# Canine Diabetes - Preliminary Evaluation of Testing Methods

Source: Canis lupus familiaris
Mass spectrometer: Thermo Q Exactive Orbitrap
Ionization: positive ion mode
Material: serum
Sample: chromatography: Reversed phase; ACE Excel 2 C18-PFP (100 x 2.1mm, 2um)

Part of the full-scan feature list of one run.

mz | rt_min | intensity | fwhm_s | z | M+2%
144.9818 | 16.89 | 6.0e6 | 48 | - | -
146.9799 | 16.90 | 2.7e6 | 42 | - | -
118.0860 | 16.90 | 1.8e6 | 47 | - | -
101.0709 | 16.93 | 8.9e6 | 25 | - | -
132.0352 | 16.94 | 2.9e6 | 45 | - | -
133.5296 | 16.97 | 1.7e6 | 45 | - | -
758.5677 | 17.00 | 2.1e6 | 9 | 1 | -
85.0759 | 17.01 | 1.1e7 | 1 | - | -
110.0712 | 17.01 | 2.5e6 | 1 | 1 | -
113.0707 | 17.01 | 4.1e7 | 3 | - | -
83.0603 | 17.01 | 2.9e7 | 18 | - | -
140.0814 | 17.01 | 1.4e7 | 3 | - | -
122.0711 | 17.01 | 2.2e6 | 6 | - | -
109.0758 | 17.02 | 1.5e6 | 3 | 1 | -
96.0680 | 17.03 | 1.9e6 | 4 | 1 | -
98.0712 | 17.03 | 1.8e6 | 4 | - | -
95.0602 | 17.03 | 2.3e6 | 6 | - | -
192.1000 | 17.03 | 1.5e6 | 4 | 1 | -
124.0867 | 17.04 | 3.7e7 | 5 | 1 | -
163.0973 | 17.04 | 2.7e6 | 7 | 1 | -
99.0551 | 17.05 | 2.5e7 | 4 | 1 | 1
125.0706 | 17.05 | 9.3e6 | 5 | 1 | -
96.0555 | 17.05 | 1.5e6 | 6 | 1 | -
153.0892 | 17.05 | 7.5e6 | 5 | 1 | -
197.1027 | 17.05 | 2.0e6 | 6 | - | -
138.0659 | 17.05 | 1.9e6 | 7 | - | -
81.0447 | 17.07 | 2.4e7 | 9 | 1 | -
121.0632 | 17.07 | 2.8e6 | 8 | - | -
176.1051 | 17.08 | 2.2e7 | 7 | 1 | -
112.0629 | 17.08 | 8.2e6 | 9 | - | -
174.0896 | 17.09 | 1.5e7 | 6 | 1 | -
126.0659 | 17.09 | 7.9e6 | 6 | 1 | 1
84.0555 | 17.09 | 7.5e6 | 6 | 1 | -
107.0603 | 17.09 | 1.5e7 | 8 | - | -
108.0680 | 17.10 | 3.3e7 | 8 | 1 | -
179.0921 | 17.10 | 1.9e7 | 9 | 1 | -
167.0923 | 17.10 | 9.6e6 | 7 | 1 | -
133.0632 | 17.10 | 8.8e6 | 8 | 1 | -
202.1080 | 17.10 | 5.8e6 | 8 | 1 | -
147.0788 | 17.10 | 2.1e6 | 8 | - | -
123.0789 | 17.12 | 3.5e7 | 10 | 1 | -
82.0524 | 17.12 | 3.6e6 | 10 | - | -
98.0473 | 17.13 | 3.5e6 | 8 | - | -
92.0368 | 17.14 | 1.9e6 | 8 | 1 | -
150.0850 | 17.17 | 2.4e6 | 7 | 1 | -
135.0788 | 17.18 | 4.6e7 | 6 | 1 | -
161.0817 | 17.18 | 3.6e7 | 6 | 1 | -
149.0818 | 17.18 | 3.1e7 | 8 | - | -
94.0524 | 17.18 | 1.3e7 | 6 | 1 | -
120.0555 | 17.18 | 8.9e6 | 9 | 1 | 6
79.0290 | 17.18 | 1.6e6 | 7 | - | -
134.0710 | 17.18 | 1.5e6 | 8 | - | -
